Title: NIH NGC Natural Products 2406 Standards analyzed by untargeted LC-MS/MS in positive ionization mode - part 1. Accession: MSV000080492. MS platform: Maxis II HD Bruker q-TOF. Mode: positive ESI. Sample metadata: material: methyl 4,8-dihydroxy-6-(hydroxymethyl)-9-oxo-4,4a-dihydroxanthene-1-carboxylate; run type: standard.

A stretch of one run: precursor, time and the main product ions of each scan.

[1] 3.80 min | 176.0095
76.982|131; 76.995|242; 77.986|83; 80.029|77; 85.948|66; 85.972|89; 86.004|162; 87.928|41; 94.974|87; 95.009|999; 97.993|72; 98.988|40; 101.090|45; 104.014|267; 105.014|50; 107.097|70; 116.005|351; 125.011|219; 134.021|72; 134.944|52; 137.004|77; 146.008|115

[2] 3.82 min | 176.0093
74.976|58; 77.988|153; 86.002|424; 95.008|999; 95.050|65; 96.007|68; 97.003|48; 102.953|70; 103.998|55; 104.014|175; 107.000|52; 107.988|53; 108.994|39; 116.004|531; 117.837|32; 119.063|51; 125.011|220; 134.975|40; 136.961|42; 145.989|80

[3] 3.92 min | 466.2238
134.059|67; 162.056|105; 175.147|68; 202.050|184; 203.057|76; 204.064|220; 216.066|243; 217.068|85; 219.172|82; 230.045|489; 230.085|80; 231.050|57; 232.057|102; 242.082|62; 246.075|81; 248.055|606; 249.058|139; 256.060|142; 258.076|612; 259.081|116; 298.070|999; 299.075|183; 300.085|72; 388.192|125; 406.204|230; 448.210|117; 449.217|55; 466.223|386

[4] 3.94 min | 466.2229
107.087|49; 134.061|113; 162.052|100; 202.053|91; 203.058|71; 204.067|241; 216.070|215; 219.176|72; 228.062|51; 230.043|281; 230.078|80; 231.047|55; 232.060|108; 245.067|76; 248.056|306; 256.060|63; 258.075|544; 270.071|62; 298.071|999; 299.071|83; 326.138|81; 346.153|55; 388.187|157; 398.179|57; 406.197|80; 416.194|63; 448.213|73; 466.225|301

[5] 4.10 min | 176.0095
76.999|90; 86.004|144; 86.876|106; 95.008|999; 98.971|159; 104.015|143; 105.017|106; 116.005|360; 125.009|286; 153.014|154

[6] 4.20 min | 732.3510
87.031|29; 89.059|29; 93.070|41; 95.062|31; 95.086|24; 104.871|26; 119.083|28; 123.115|29; 147.113|31; 151.081|30; 181.021|29; 255.082|36; 284.082|55; 298.070|58; 298.107|999; 299.106|121; 299.309|26; 316.113|64; 317.112|36; 337.274|679; 337.833|39; 338.212|35; 338.278|127; 353.854|29; 396.083|585; 397.084|106; 471.120|37; 732.349|275

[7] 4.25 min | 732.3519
255.090|27; 283.081|101; 298.108|999; 299.113|172; 316.122|64; 337.275|96; 396.088|104; 714.334|38; 732.353|326

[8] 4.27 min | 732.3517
255.091|23; 283.085|136; 298.108|999; 299.111|125; 316.118|44; 337.274|86; 396.085|57; 714.335|21; 732.355|277

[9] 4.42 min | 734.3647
272.093|56; 283.088|34; 284.085|27; 298.108|999; 299.109|242; 300.086|59; 316.116|176; 317.115|30; 337.278|30; 339.291|84; 378.076|38; 396.084|776; 397.090|95; 734.370|295

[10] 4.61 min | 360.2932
79.022|875; 81.068|78; 83.089|82; 94.073|76; 107.084|67; 125.097|55; 135.114|167; 139.114|59; 140.152|76; 141.162|67; 142.115|58; 149.133|53; 167.139|59; 170.185|42; 184.170|56; 212.203|141; 226.213|49; 247.237|119; 265.250|176; 282.280|999; 284.295|85

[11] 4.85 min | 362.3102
79.020|297; 88.074|22; 102.090|48; 130.123|38; 153.958|23; 280.867|24; 284.237|20; 284.294|999; 285.299|185; 298.879|37

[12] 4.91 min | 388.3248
79.020|999; 81.071|94; 83.084|78; 111.114|94; 114.091|129; 121.105|207; 129.172|80; 133.987|93; 151.146|49; 165.161|64; 177.161|111; 184.176|87; 191.916|74; 193.046|82; 195.165|80; 223.208|90; 264.827|61; 275.268|70; 276.276|140; 310.309|135; 311.315|277

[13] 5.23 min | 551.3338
143.087|77; 166.942|97; 202.003|110; 204.039|63; 233.903|163; 247.166|117; 247.944|83; 249.067|517; 305.131|999; 306.140|157; 361.155|85; 361.194|452; 362.195|78; 366.370|70; 417.247|339; 418.259|178; 433.364|54; 446.215|92; 469.346|103; 473.321|381; 494.574|97; 495.245|57

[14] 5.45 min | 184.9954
78.015|56; 80.007|65; 105.900|91; 107.052|87; 108.980|91; 110.958|75; 123.910|48; 124.991|272; 125.989|113; 128.974|134; 136.918|96; 137.932|175; 139.920|73; 146.917|102; 147.917|83; 152.942|103; 153.959|999; 154.930|152; 154.997|110; 155.940|113; 155.955|143; 156.946|506; 158.930|53; 163.954|79; 166.941|72; 167.925|95; 170.962|89; 180.931|97

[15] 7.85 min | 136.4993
76.999|425; 77.986|245; 86.002|301; 86.988|938; 95.008|999; 95.997|311; 102.954|242

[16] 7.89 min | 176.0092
76.997|86; 77.986|22; 86.003|324; 86.993|112; 95.008|999; 96.002|44; 97.005|29; 102.950|23; 104.014|362; 107.000|65; 116.005|283; 116.999|28; 125.010|110; 137.004|45; 146.006|135

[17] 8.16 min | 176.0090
76.999|186; 77.987|57; 85.958|69; 86.003|581; 89.964|59; 90.000|49; 92.977|47; 95.009|999; 96.015|47; 97.002|59; 97.994|59; 103.990|59; 104.013|321; 106.997|64; 108.000|44; 116.005|357; 117.010|43; 118.953|53; 120.956|29; 146.007|255

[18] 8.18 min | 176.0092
76.995|145; 80.018|39; 86.003|482; 86.048|90; 86.989|101; 95.009|999; 95.063|111; 96.001|225; 104.014|260; 106.999|58; 107.990|53; 111.936|24; 116.005|222; 116.152|52; 117.001|30; 146.005|189

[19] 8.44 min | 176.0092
74.979|57; 76.997|145; 77.989|103; 85.944|63; 85.989|129; 86.003|532; 86.995|270; 95.009|999; 96.001|156; 101.974|49; 104.015|444; 107.001|89; 108.010|38; 116.007|212; 118.992|38; 125.011|74; 129.148|29; 138.969|37

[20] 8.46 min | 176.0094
76.997|37; 86.003|348; 86.986|44; 87.006|45; 87.929|62; 94.986|36; 95.009|999; 96.003|86; 97.994|39; 98.999|52; 104.015|180; 107.000|66; 107.996|63; 116.005|300; 118.951|28; 125.010|66; 146.010|73; 158.083|27
